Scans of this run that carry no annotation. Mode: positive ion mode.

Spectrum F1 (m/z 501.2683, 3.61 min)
215.1380 (999), 136.0755 (862), 169.1328 (503), 181.0969 (434), 292.1275 (339), 197.1281 (320), 127.0863 (257), 155.0823 (249), 272.1585 (184), 230.1131 (160), 421.1718 (138), 216.1409 (125), 227.1031 (108), 275.1017 (101), 209.0919 (99), 199.1066 (90), 310.2106 (89), 137.0781 (82), 293.1326 (82), 338.1338 (81), 280.1645 (74), 258.1090 (68), 264.1300 (62), 226.1160 (61), 255.1355 (60), 147.0426 (60), 241.0827 (58), 202.0850 (58), 258.0748 (58), 367.2311 (57), 240.0974 (54), 170.1355 (49), 128.0872 (47), 183.1475 (45), 167.0798 (45), 339.2066 (45)

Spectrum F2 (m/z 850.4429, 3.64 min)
850.4427 (999), 257.1285 (743), 621.3369 (709), 230.1134 (445), 201.1380 (427), 229.1335 (304), 593.3427 (268), 411.2000 (252), 622.3388 (190), 349.2214 (172), 258.1309 (154), 377.2158 (147), 132.0799 (121), 508.2577 (92), 594.3462 (92), 412.2035 (88), 440.2472 (80), 360.1877 (80), 244.1314 (65), 606.3196 (63), 326.2051 (61), 496.2903 (57), 847.4324 (57), 623.3484 (54), 524.2806 (53), 848.4160 (53), 231.1134 (51), 314.1679 (51), 619.2855 (49), 183.1500 (48), 732.3674 (48), 383.2290 (45), 595.3422 (45), 264.1333 (44), 341.1774 (43), 733.3613 (42)

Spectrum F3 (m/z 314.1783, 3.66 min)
217.1332 (999), 245.1281 (344), 120.0810 (284), 127.0871 (165), 155.0818 (154), 218.1354 (147), 302.1496 (107), 158.0993 (55), 284.1329 (45), 132.0833 (45), 246.1276 (42), 86.0967 (36), 166.0952 (36), 252.1303 (36), 109.0703 (34), 267.1079 (33), 202.1420 (33), 165.0815 (32), 137.0703 (31), 219.1511 (31), 116.0690 (31), 121.0813 (30), 103.0532 (29), 227.1273 (29), 148.0742 (29), 110.0723 (28), 229.1508 (28), 219.1326 (27), 274.1556 (27), 156.0826 (27), 203.1390 (27), 131.0512 (26), 278.1613 (26), 183.1494 (25), 225.1007 (25), 91.0538 (25)

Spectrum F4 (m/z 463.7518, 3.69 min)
245.1163 (999), 217.1336 (517), 342.1807 (500), 120.0809 (398), 197.1284 (348), 169.1328 (303), 427.2692 (265), 455.2651 (247), 195.1108 (228), 358.2125 (159), 428.2650 (145), 294.1791 (143), 181.0977 (143), 456.2710 (135), 263.1345 (126), 246.1210 (124), 126.0547 (120), 116.0740 (115), 84.0457 (109), 229.1574 (107), 167.1176 (106), 441.2506 (106), 183.1496 (102), 227.1064 (98), 209.0916 (96), 217.0737 (96), 341.2052 (96), 230.1548 (95), 110.0691 (92), 155.0803 (91), 199.1082 (91), 190.1039 (89), 355.1605 (83), 359.2035 (82), 136.0747 (77), 212.1364 (76)

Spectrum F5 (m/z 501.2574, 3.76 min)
230.1128 (999), 155.0811 (424), 213.0878 (354), 183.1480 (333), 337.2196 (300), 233.1280 (233), 217.1341 (208), 261.1230 (206), 136.0760 (202), 301.1888 (162), 365.2158 (150), 252.1336 (129), 120.0808 (123), 229.1552 (108), 231.1159 (106), 245.1277 (106), 240.1689 (104), 133.0603 (103), 408.1911 (93), 204.1388 (92), 116.0695 (83), 399.2019 (80), 484.2873 (72), 329.1826 (63), 156.0845 (62), 224.1403 (61), 127.0852 (59), 290.1531 (57), 302.1493 (56), 476.2519 (55), 338.2243 (55), 137.0752 (54), 246.1336 (54), 184.1523 (53), 134.0673 (51), 241.1762 (49)

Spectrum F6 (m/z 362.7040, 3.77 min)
217.1331 (999), 155.0813 (653), 245.1277 (575), 116.0703 (555), 120.0817 (238), 183.1482 (236), 127.0870 (234), 252.1330 (199), 218.1350 (157), 337.2193 (125), 240.1701 (119), 302.1489 (82), 253.1377 (71), 246.1322 (67), 188.1437 (67), 284.1367 (63), 138.1258 (57), 227.1141 (53), 184.1534 (52), 349.1836 (52), 156.0850 (51), 195.1128 (50), 117.0738 (48), 110.0727 (46), 172.1090 (46), 274.1522 (45), 137.0683 (43), 257.1307 (41), 158.0975 (40), 157.0800 (37), 201.1421 (36), 229.1308 (35), 129.1020 (34), 255.1404 (33), 126.0565 (32), 230.1346 (29)

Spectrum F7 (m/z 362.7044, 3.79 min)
217.1338 (999), 155.0812 (878), 116.0704 (696), 245.1272 (537), 183.1486 (495), 120.0802 (281), 240.1692 (236), 127.0870 (183), 252.1349 (154), 337.2213 (147), 302.1465 (113), 138.1277 (112), 218.1360 (111), 246.1280 (91), 349.1816 (88), 217.1691 (85), 172.1108 (81), 110.0726 (78), 284.1385 (75), 128.0903 (74), 129.1008 (71), 137.0736 (70), 253.1375 (70), 156.0768 (70), 158.0977 (68), 342.1765 (65), 257.1295 (64), 196.1130 (63), 224.1405 (63), 268.1645 (61), 291.1580 (59), 195.1114 (58), 294.1764 (58), 148.0730 (56), 211.1426 (54), 274.1526 (53)

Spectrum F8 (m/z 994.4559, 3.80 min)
376.1856 (999), 261.1230 (739), 618.2853 (444), 619.2734 (433), 994.4509 (412), 233.1283 (328), 505.2025 (267), 506.1891 (234), 358.1346 (226), 489.2653 (225), 377.1884 (220), 620.2769 (206), 601.2596 (179), 591.2772 (174), 879.3912 (172), 359.1214 (155), 262.1258 (131), 878.4031 (114), 488.1767 (111), 279.1338 (100), 880.3889 (100), 590.2905 (97), 573.2673 (86), 574.2548 (83), 230.0763 (81), 116.0720 (81), 490.2703 (75), 584.2355 (72), 602.2584 (71), 248.0869 (70), 592.2758 (64), 477.2094 (63), 389.2174 (60), 211.1439 (58), 247.1030 (56), 636.3407 (56)

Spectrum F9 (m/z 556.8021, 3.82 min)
360.1911 (999), 263.1386 (996), 245.1284 (680), 227.1033 (672), 171.1479 (659), 332.1447 (561), 199.1060 (559), 342.1796 (558), 217.1324 (519), 455.2676 (464), 120.0798 (440), 472.2906 (440), 229.1525 (434), 195.1120 (329), 314.1303 (298), 235.0930 (281), 361.1952 (279), 217.0804 (264), 126.0548 (260), 358.2125 (252), 116.0710 (249), 486.2747 (237), 199.1462 (226), 427.2661 (205), 110.0722 (200), 456.2691 (197), 215.1379 (195), 167.1193 (193), 197.1285 (193), 106.0521 (173), 218.1330 (172), 230.1129 (170), 183.1498 (162), 333.1483 (160), 211.1393 (160), 213.0659 (150)

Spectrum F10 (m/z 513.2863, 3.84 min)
245.1151 (999), 342.1804 (379), 455.2636 (343), 217.1337 (293), 171.1494 (271), 120.0807 (246), 427.2697 (184), 472.2902 (164), 195.1122 (163), 358.2108 (150), 246.1185 (110), 199.1427 (85), 456.2676 (85), 486.2697 (82), 167.1172 (80), 227.1024 (69), 343.1835 (68), 428.2699 (67), 355.1613 (66), 126.0555 (63), 209.0920 (61), 181.0965 (60), 473.2920 (58), 233.1650 (57), 375.2394 (56), 218.1360 (53), 148.0600 (52), 359.2128 (43), 121.0830 (38), 214.1403 (37), 261.1579 (34), 306.1447 (32), 242.1493 (30), 98.0593 (29), 101.0709 (29), 330.2178 (28)

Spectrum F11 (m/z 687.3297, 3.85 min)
229.1536 (999), 217.0806 (305), 183.1493 (242), 685.3654 (229), 534.2178 (199), 212.1011 (186), 189.0877 (160), 244.1300 (156), 230.1564 (143), 245.1232 (135), 167.0809 (131), 211.1439 (118), 326.2032 (110), 120.0800 (107), 230.1113 (106), 184.1062 (103), 341.1855 (103), 195.0797 (102), 440.2488 (94), 185.0930 (85), 251.1492 (83), 129.0998 (82), 516.2087 (82), 213.0891 (78), 401.1796 (78), 309.1395 (76), 252.1342 (74), 288.1184 (73), 284.1255 (71), 629.2847 (70), 207.1167 (66), 605.2541 (66), 169.0940 (65), 360.1828 (64), 252.0914 (64), 263.1398 (64)

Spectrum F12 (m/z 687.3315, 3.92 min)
229.1545 (999), 217.0815 (264), 534.2193 (173), 212.1018 (161), 167.0817 (139), 440.2497 (128), 230.1571 (121), 183.1502 (116), 288.1182 (102), 282.0855 (95), 189.0856 (80), 685.3591 (77), 309.1445 (66), 120.0806 (64), 516.2070 (61), 326.1649 (59), 254.0927 (59), 195.0756 (56), 314.1495 (55), 647.3066 (55), 535.2245 (53), 211.1437 (52), 185.0914 (52), 171.0761 (51), 184.1091 (47), 619.3075 (44), 326.2083 (42), 116.0705 (38), 343.1973 (37), 217.1284 (37), 472.1969 (36), 332.1571 (35), 283.0862 (35), 141.1009 (34), 245.1255 (34), 235.1081 (33)

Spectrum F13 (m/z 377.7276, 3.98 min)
197.1280 (999), 169.1331 (651), 296.1953 (447), 198.1307 (122), 297.1983 (104), 263.1384 (101), 170.1360 (92), 294.1799 (85), 184.1379 (84), 195.1108 (57), 195.1496 (53), 199.1421 (52), 264.1440 (52), 367.2682 (51), 126.0520 (51), 110.0703 (51), 171.1482 (43), 295.2014 (43), 120.0819 (42), 167.1134 (39), 100.0783 (37), 116.0735 (34), 365.2513 (33), 157.0506 (32), 203.0783 (29), 222.1179 (28), 233.1282 (28), 174.0908 (26), 86.1023 (26), 295.1803 (26), 268.2029 (26), 279.1629 (25), 233.1852 (25), 249.1766 (24), 361.1892 (24), 196.1414 (24)

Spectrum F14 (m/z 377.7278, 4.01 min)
197.1275 (999), 169.1328 (976), 296.1957 (548), 294.1807 (212), 198.1310 (202), 263.1382 (196), 187.0919 (136), 297.1988 (127), 184.1353 (114), 120.0766 (98), 110.0740 (88), 171.1445 (85), 98.0626 (75), 197.1711 (73), 157.0449 (69), 367.2708 (69), 169.0949 (68), 266.1821 (68), 170.1357 (64), 331.1149 (63), 289.1771 (61), 180.0762 (60), 183.1487 (60), 282.2034 (59), 300.1465 (57), 362.2120 (56), 165.1409 (55), 365.2580 (55), 233.1838 (55), 366.2669 (55), 285.1075 (53), 195.1135 (53), 130.0618 (52), 329.1177 (52), 91.0575 (52), 144.0427 (52)

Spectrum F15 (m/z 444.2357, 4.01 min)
116.0709 (999), 155.0820 (650), 233.1271 (519), 245.1275 (500), 217.1322 (419), 136.0752 (407), 183.1491 (380), 337.2211 (314), 120.0803 (284), 261.1205 (259), 318.1413 (213), 252.1328 (182), 399.1975 (166), 408.1858 (161), 218.1382 (153), 240.1702 (132), 302.1484 (131), 204.1358 (115), 390.1835 (115), 257.1261 (112), 117.0724 (99), 156.0768 (97), 301.1915 (96), 285.2007 (92), 291.1549 (90), 158.0594 (85), 229.1552 (84), 290.1464 (82), 241.1722 (81), 409.1943 (80), 137.0778 (79), 234.1311 (79), 238.1225 (79), 127.0880 (77), 387.2033 (77), 246.1296 (77)

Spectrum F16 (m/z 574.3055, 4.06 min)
474.7423 (999), 475.2423 (519), 171.1484 (386), 229.1560 (328), 187.1069 (321), 183.1490 (228), 110.0705 (224), 199.1428 (195), 426.2141 (186), 574.3141 (174), 217.1314 (161), 425.2079 (160), 245.1255 (138), 344.1809 (138), 116.0702 (125), 426.7196 (120), 120.0799 (120), 475.7479 (119), 251.1465 (118), 455.2679 (118), 211.1440 (105), 227.1027 (101), 155.0791 (95), 215.1006 (94), 162.0915 (88), 342.1792 (88), 376.6843 (86), 366.1734 (85), 199.1088 (83), 183.1095 (78), 188.1050 (77), 572.2987 (77), 195.1111 (73), 476.2484 (72), 172.1493 (72), 198.0885 (72)

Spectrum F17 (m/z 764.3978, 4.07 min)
244.1279 (999), 326.2065 (385), 229.1526 (263), 230.1129 (256), 147.0770 (253), 365.2151 (227), 227.1046 (212), 245.1278 (209), 327.2045 (209), 183.1491 (198), 656.3214 (185), 263.1376 (180), 337.2258 (150), 211.1435 (146), 215.1373 (143), 217.1301 (138), 325.1854 (136), 235.1444 (134), 438.2690 (117), 116.0680 (116), 155.0826 (109), 413.2045 (103), 360.1910 (92), 136.0725 (85), 664.3358 (85), 115.0885 (81), 761.3391 (80), 582.2820 (79), 173.1231 (77), 537.2996 (70), 657.3300 (68), 428.2039 (67), 535.3223 (66), 110.0734 (65), 173.0932 (65), 133.0614 (64)

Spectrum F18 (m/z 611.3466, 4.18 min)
245.1127 (999), 197.1271 (350), 296.1968 (277), 169.1334 (198), 583.3212 (185), 342.1802 (175), 455.2630 (149), 246.1161 (112), 120.0803 (107), 395.2632 (104), 427.2696 (86), 195.1130 (81), 217.1334 (71), 209.0915 (67), 367.2722 (66), 492.3148 (65), 555.3227 (59), 297.1968 (57), 198.1300 (55), 456.2655 (53), 170.1357 (49), 355.1583 (48), 181.0943 (47), 358.2115 (47), 472.2915 (47), 393.2490 (47), 148.0602 (46), 242.1481 (46), 101.0699 (45), 227.1022 (45), 294.1811 (41), 295.1897 (39), 584.3200 (38), 126.0556 (36), 343.1817 (36), 428.2714 (34)

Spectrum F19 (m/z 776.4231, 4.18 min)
245.1129 (999), 583.3203 (366), 230.1131 (344), 296.1970 (214), 584.3173 (152), 331.1612 (139), 197.1270 (139), 455.2639 (136), 342.1820 (125), 725.4157 (125), 355.1545 (117), 555.3256 (112), 626.3505 (103), 229.1523 (99), 496.3086 (96), 486.2675 (92), 707.4048 (92), 199.1075 (88), 430.2245 (88), 169.1335 (86), 246.1153 (86), 608.3430 (86), 326.2042 (79), 148.0600 (76), 527.2806 (75), 395.2630 (74), 472.2889 (73), 358.2122 (69), 181.0957 (68), 195.1123 (68), 217.1288 (67), 298.1766 (67), 726.4277 (67), 244.1254 (66), 427.2690 (65), 397.2405 (59)

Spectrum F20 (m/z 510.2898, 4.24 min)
282.1440 (999), 283.1295 (670), 116.0701 (412), 254.1500 (252), 229.1567 (200), 239.1389 (196), 120.0830 (194), 183.1481 (193), 117.0780 (170), 157.0976 (170), 255.1384 (170), 129.1026 (166), 185.1635 (158), 245.1176 (153), 292.1252 (153), 326.2075 (150), 110.0685 (137), 185.0899 (137), 156.0831 (136), 184.1518 (135), 230.1566 (131), 296.0965 (131), 486.1543 (131), 310.1409 (129), 217.1279 (127), 256.1330 (122), 134.0687 (121), 337.2192 (120), 136.0791 (118), 267.1419 (116), 171.1098 (115), 101.0380 (114), 329.0923 (114), 448.1784 (114), 138.0672 (113), 413.1706 (110)

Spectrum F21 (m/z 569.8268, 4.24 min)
360.1898 (999), 229.1542 (800), 217.1331 (486), 183.1466 (484), 455.2625 (477), 171.1476 (458), 245.1183 (453), 263.1372 (430), 427.2712 (403), 227.1017 (400), 472.2875 (383), 84.0443 (342), 199.1463 (328), 199.1069 (319), 358.1957 (298), 129.1002 (280), 213.1588 (271), 340.1655 (258), 342.1825 (258), 116.0682 (252), 185.1632 (249), 359.2034 (245), 215.1360 (240), 343.1877 (239), 233.1608 (230), 195.1127 (219), 84.0779 (217), 86.1077 (217), 110.0713 (217), 212.0956 (214), 211.1428 (207), 326.2009 (201), 456.2543 (198), 197.1284 (196), 486.2516 (193), 370.2267 (184)

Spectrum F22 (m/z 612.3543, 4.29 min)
171.1492 (999), 199.1435 (992), 199.1072 (822), 344.1788 (735), 227.1017 (627), 245.1205 (617), 583.3218 (574), 427.2749 (422), 342.1813 (409), 472.2922 (388), 229.1183 (386), 455.2653 (376), 217.1331 (347), 247.1246 (347), 120.0801 (331), 169.1329 (313), 116.0719 (310), 197.1281 (272), 211.1413 (266), 195.1116 (256), 584.3251 (247), 229.1538 (244), 486.2769 (239), 246.1314 (210), 298.2101 (192), 183.1137 (189), 345.1837 (189), 228.1030 (187), 456.2647 (187), 358.2133 (179), 230.1184 (177), 343.1761 (175), 555.3306 (174), 126.0557 (173), 183.1516 (159), 101.0753 (158)

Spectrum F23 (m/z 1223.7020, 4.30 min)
926.4985 (999), 583.3228 (762), 880.5223 (757), 881.5233 (723), 1223.6973 (718), 927.5010 (450), 584.3197 (401), 326.2054 (368), 230.1114 (302), 928.4920 (292), 1221.6407 (280), 342.1799 (278), 1025.5497 (257), 455.2680 (253), 456.2702 (247), 752.4672 (236), 383.2271 (234), 244.1262 (226), 365.2162 (220), 586.3161 (216), 427.2692 (212), 682.3840 (212), 827.4208 (212), 360.2009 (210), 213.1286 (206), 344.1808 (204), 781.4451 (197), 248.1352 (195), 640.3818 (195), 245.1204 (193), 199.1423 (189), 882.5104 (189), 454.2267 (187), 296.2004 (185), 343.1936 (177), 1221.7274 (175)

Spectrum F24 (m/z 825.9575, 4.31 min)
344.1812 (999), 227.1016 (454), 583.3216 (382), 230.1142 (347), 725.4171 (340), 197.1288 (296), 199.1066 (273), 296.1955 (271), 345.1838 (189), 395.2625 (161), 726.4152 (150), 229.1184 (150), 331.1597 (147), 626.3488 (140), 169.1324 (135), 455.2620 (131), 707.4066 (131), 584.3244 (125), 247.1261 (113), 430.2273 (111), 342.1799 (107), 486.2733 (106), 496.3071 (103), 454.2265 (102), 708.4067 (101), 427.2654 (96), 608.3362 (95), 245.1255 (90), 298.1749 (85), 297.1993 (80), 397.2469 (80), 627.3517 (79), 120.0806 (78), 472.2967 (68), 555.3278 (68), 529.2970 (67)

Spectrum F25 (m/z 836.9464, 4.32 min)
344.1806 (999), 230.1135 (747), 227.1012 (491), 331.1605 (462), 229.1551 (265), 326.2088 (264), 119.0815 (251), 199.1065 (250), 298.1777 (241), 707.3997 (240), 244.1289 (236), 583.3158 (212), 197.1269 (210), 345.1818 (209), 296.1966 (180), 397.2447 (180), 626.3460 (173), 297.1954 (156), 211.1442 (153), 584.3196 (147), 496.3003 (144), 155.0824 (139), 133.0591 (136), 725.4152 (136), 215.1361 (134), 395.2673 (129), 454.2204 (123), 726.4097 (123), 313.1493 (118), 455.2609 (117), 120.0813 (116), 245.1221 (113), 286.1423 (111), 332.1662 (110), 836.9460 (107), 186.0900 (105)

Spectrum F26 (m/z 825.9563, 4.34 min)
344.1813 (999), 199.1064 (635), 227.1008 (590), 725.4191 (567), 583.3212 (566), 296.1980 (551), 230.1141 (482), 584.3232 (386), 707.4076 (363), 229.1176 (298), 395.2659 (288), 245.1227 (274), 169.1331 (260), 331.1598 (244), 197.1278 (231), 430.2299 (224), 708.3944 (216), 626.3389 (215), 726.4202 (212), 454.2265 (211), 228.1069 (208), 397.2453 (205), 342.1799 (190), 455.2622 (183), 527.2737 (182), 726.4271 (179), 229.1529 (176), 345.1823 (170), 608.3353 (168), 472.2935 (167), 497.3174 (161), 398.2400 (158), 472.2411 (143), 555.3289 (134), 360.1901 (126), 697.4130 (125)

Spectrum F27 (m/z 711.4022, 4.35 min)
344.1785 (999), 227.1015 (705), 199.1072 (612), 397.2406 (402), 229.1158 (369), 298.1754 (366), 583.3198 (291), 197.1276 (232), 472.2870 (232), 345.1820 (222), 326.2063 (216), 211.1460 (213), 183.1520 (207), 229.1526 (206), 342.1841 (200), 247.1262 (179), 496.3099 (168), 473.2287 (160), 455.2639 (159), 200.1111 (152), 217.1327 (149), 244.1304 (139), 233.1327 (128), 584.3246 (126), 230.1139 (125), 230.1622 (121), 360.1971 (120), 456.2678 (116), 454.2311 (115), 299.1775 (112), 228.1043 (111), 398.2492 (111), 468.3132 (111), 129.1024 (111), 585.3222 (110), 467.2464 (107)

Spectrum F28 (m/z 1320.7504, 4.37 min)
1320.7554 (999), 926.4933 (726), 977.5768 (422), 583.3239 (394), 927.5012 (313), 296.1950 (267), 978.5825 (214), 197.1258 (187), 849.5193 (185), 169.1300 (175), 928.5093 (151), 492.3167 (146), 493.3237 (142), 326.2019 (116), 456.2736 (115), 736.4415 (115), 584.3161 (101), 583.3933 (98), 1025.5649 (95), 395.2588 (93), 297.1932 (92), 428.2307 (91), 341.1767 (90), 328.1447 (88), 472.2351 (87), 682.4420 (86), 342.1763 (83), 986.5323 (83), 266.0839 (81), 344.1763 (81), 683.3982 (81), 1026.5724 (81), 828.4530 (74), 585.3315 (71), 566.3300 (70), 698.7447 (68)

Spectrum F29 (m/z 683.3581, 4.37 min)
230.1122 (999), 326.2041 (308), 229.1550 (285), 211.1451 (249), 116.0691 (208), 215.1361 (193), 183.1482 (162), 230.1649 (156), 244.1285 (147), 569.2496 (147), 143.1202 (145), 155.1160 (144), 147.0802 (141), 256.1735 (137), 110.0686 (131), 292.1471 (131), 326.1376 (128), 583.3133 (128), 644.0162 (127), 213.0874 (125), 195.1068 (121), 231.1192 (117), 170.1431 (116), 478.2018 (115), 325.1400 (109), 213.1254 (108), 323.1868 (108), 245.1114 (107), 266.1617 (107), 337.2071 (104), 679.8651 (103), 242.1016 (102), 259.1104 (100), 355.1824 (98), 371.2082 (96), 71.0692 (94)

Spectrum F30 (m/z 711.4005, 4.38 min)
326.2066 (999), 229.1519 (751), 344.1772 (707), 230.1109 (662), 244.1262 (537), 227.1050 (512), 211.1474 (479), 183.1474 (456), 245.1319 (437), 116.0721 (403), 199.1102 (401), 622.0320 (384), 110.0748 (356), 399.1961 (331), 327.2141 (328), 215.1407 (323), 120.0803 (320), 213.0929 (320), 203.0979 (317), 339.1804 (317), 369.1783 (309), 651.2812 (300), 314.1674 (292), 155.0829 (287), 312.1951 (281), 306.1406 (278), 460.2050 (278), 441.2612 (270), 198.1231 (256), 254.1485 (256), 308.1617 (256), 360.1855 (256), 512.2698 (256), 365.2109 (250), 624.3683 (250), 207.0615 (248)

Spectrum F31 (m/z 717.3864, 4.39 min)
245.1127 (999), 409.2047 (727), 169.1334 (513), 310.1396 (428), 381.2110 (417), 583.3200 (405), 508.2740 (340), 455.2642 (315), 410.2074 (232), 246.1142 (228), 342.1797 (226), 197.1298 (213), 509.2807 (200), 584.3254 (179), 480.2824 (175), 229.1543 (144), 217.1347 (111), 607.3406 (108), 120.0819 (107), 472.2921 (103), 358.2100 (99), 682.3885 (95), 209.0910 (88), 427.2654 (87), 382.2217 (82), 555.3268 (81), 296.1958 (79), 148.0622 (77), 355.1581 (75), 195.1089 (71), 268.1989 (69), 292.1268 (69), 368.7162 (68), 311.1408 (67), 183.1478 (65), 373.1646 (64)

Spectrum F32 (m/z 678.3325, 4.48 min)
325.1400 (999), 183.1479 (559), 353.1349 (493), 211.1432 (409), 229.1552 (242), 258.0605 (239), 326.2076 (235), 326.1412 (204), 116.0714 (173), 450.1827 (124), 354.1400 (98), 212.1473 (82), 563.2719 (81), 184.1534 (65), 324.1613 (64), 327.2099 (59), 240.0494 (58), 355.1294 (57), 215.1429 (54), 327.1481 (54), 230.1119 (54), 110.0718 (53), 244.1267 (47), 195.1132 (45), 213.1536 (44), 278.1432 (44), 262.1332 (42), 231.1274 (41), 371.2426 (39), 120.0803 (38), 337.2329 (38), 437.6950 (38), 433.1566 (37), 140.0902 (36), 675.3330 (36), 678.3355 (35)

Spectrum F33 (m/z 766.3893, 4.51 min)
384.1670 (999), 356.1765 (908), 326.2013 (847), 766.3929 (788), 259.1218 (684), 229.1519 (606), 669.3424 (494), 183.1501 (481), 538.2465 (430), 102.0548 (411), 357.1770 (395), 344.1768 (331), 747.3793 (329), 720.2879 (307), 212.1003 (305), 583.3267 (305), 230.1535 (299), 670.3280 (299), 230.1152 (294), 245.1076 (278), 441.1854 (275), 545.2775 (275), 199.1078 (262), 358.1853 (259), 385.1646 (243), 537.2586 (240), 231.1155 (238), 543.5753 (238), 116.0765 (235), 213.1205 (235), 394.1875 (235), 454.2458 (227), 461.1903 (227), 633.3320 (224), 117.1053 (222), 678.9619 (219)

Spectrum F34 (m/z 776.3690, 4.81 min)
776.3710 (999), 774.3719 (108), 634.2629 (72), 284.0016 (70), 326.2082 (66), 229.1525 (61), 263.1402 (60), 337.1937 (53), 347.2256 (50), 187.1072 (50), 211.1472 (49), 230.1079 (49), 635.2697 (49), 286.1798 (49), 183.1513 (46), 365.1058 (44), 432.1247 (44), 229.1234 (43), 489.2096 (43), 583.2444 (43), 773.3792 (43), 213.1376 (42), 341.1811 (41), 86.0929 (40), 423.2156 (40), 211.1805 (40), 543.2512 (40), 148.0644 (39), 431.2317 (39), 424.1120 (39), 173.0917 (38), 401.1259 (38), 622.0349 (38), 231.1241 (38), 120.0817 (37), 420.1668 (37)

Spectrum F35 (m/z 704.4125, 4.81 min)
704.4109 (999), 252.1490 (739), 229.1524 (428), 365.2321 (424), 393.2263 (338), 589.3531 (336), 590.3473 (325), 644.0242 (321), 253.1512 (318), 197.1296 (306), 607.3611 (258), 280.1461 (196), 366.2326 (196), 129.1030 (185), 171.0617 (164), 172.1020 (162), 394.2318 (162), 591.3524 (159), 155.0789 (157), 571.7278 (155), 434.1549 (153), 183.1496 (148), 211.1416 (146), 243.7499 (144), 507.2223 (142), 391.2247 (140), 208.0623 (136), 478.3757 (136), 136.0589 (134), 551.2582 (134), 308.1541 (133), 537.2496 (133), 593.2964 (131), 289.1398 (129), 462.2912 (129), 230.1205 (127)

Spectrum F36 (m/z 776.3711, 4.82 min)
776.3700 (999), 326.2049 (152), 774.3735 (128), 229.1558 (103), 244.1316 (87), 231.1146 (81), 214.1197 (74), 321.0503 (69), 336.1920 (69), 671.2512 (65), 774.1841 (65), 118.0883 (64), 305.0529 (62), 675.2070 (61), 696.0045 (61), 566.1852 (57), 725.3222 (57), 739.2213 (57), 143.1178 (56), 413.1879 (54), 130.0735 (54), 155.1234 (54), 272.1653 (54), 110.0712 (53), 113.0688 (53), 129.1016 (53), 180.9031 (53), 567.7424 (53), 427.1083 (52), 300.0847 (51), 264.1064 (50), 327.2523 (50), 347.1468 (50), 177.0472 (49), 244.0882 (49), 116.0697 (49)

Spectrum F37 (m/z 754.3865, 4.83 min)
754.3895 (999), 596.2653 (258), 429.1249 (243), 268.0947 (234), 397.1519 (162), 752.3871 (162), 413.1720 (158), 408.1347 (152), 600.9660 (152), 155.0764 (143), 371.2272 (143), 378.1452 (143), 429.1846 (141), 518.2087 (141), 464.2580 (139), 214.9582 (137), 167.0854 (136), 211.1586 (136), 294.0649 (136), 301.1563 (136), 622.0286 (136), 751.3498 (136), 554.0528 (134), 593.6450 (134), 326.2175 (130), 510.2440 (130), 566.2940 (128), 587.1682 (128), 155.0937 (126), 287.2231 (126), 514.1038 (126), 707.3883 (126), 720.3575 (126), 116.0721 (124), 255.0786 (124), 488.0935 (124)

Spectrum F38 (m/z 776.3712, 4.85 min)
776.3718 (999), 129.1008 (275), 326.2098 (252), 261.1243 (243), 217.1203 (214), 310.1743 (200), 435.1484 (199), 229.1507 (182), 259.1008 (180), 533.6666 (163), 410.0908 (160), 551.1932 (154), 774.3691 (154), 231.1166 (150), 120.0817 (145), 442.1770 (145), 601.7510 (145), 471.2594 (143), 86.1003 (139), 360.1888 (137), 141.1003 (136), 576.7580 (136), 298.1799 (134), 643.6641 (134), 217.0851 (130), 233.1305 (130), 322.2197 (130), 486.1326 (130), 119.0471 (126), 125.0683 (126), 462.2926 (126), 681.4092 (126), 157.0456 (124), 305.9668 (124), 332.0777 (124), 484.1755 (124)

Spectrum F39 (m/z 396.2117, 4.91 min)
266.1277 (999), 325.1396 (282), 185.0687 (256), 167.0582 (123), 248.1199 (107), 258.0642 (103), 195.0572 (100), 213.0673 (100), 267.1355 (91), 166.1270 (88), 115.9574 (82), 168.0632 (78), 229.1496 (75), 107.0490 (73), 248.1485 (69), 195.1198 (68), 240.0457 (66), 181.0735 (62), 116.0702 (62), 294.1207 (62), 189.1055 (59), 166.0592 (58), 214.0791 (58), 318.1153 (58), 217.1379 (56), 345.2348 (56), 304.6956 (55), 140.0498 (55), 313.1607 (54), 120.0830 (53), 218.0380 (53), 247.1631 (53), 380.2588 (53), 184.1687 (52), 268.1241 (52), 216.0964 (51)

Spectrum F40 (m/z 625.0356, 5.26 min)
622.0290 (999), 623.0311 (366), 540.0042 (148), 477.9884 (67), 558.0129 (52), 541.0067 (44), 475.9925 (43), 393.9685 (37), 455.9849 (36), 331.9519 (28), 413.9752 (28), 415.9707 (26), 351.9591 (23)

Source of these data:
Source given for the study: environmental samples
Acquired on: maXis
Preparation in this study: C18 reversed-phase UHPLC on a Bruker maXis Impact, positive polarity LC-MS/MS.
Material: bacterial isolate
Setting: cave
Data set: Cave Bacteria Metabolic Profiling
Tags: Cave Bacteria
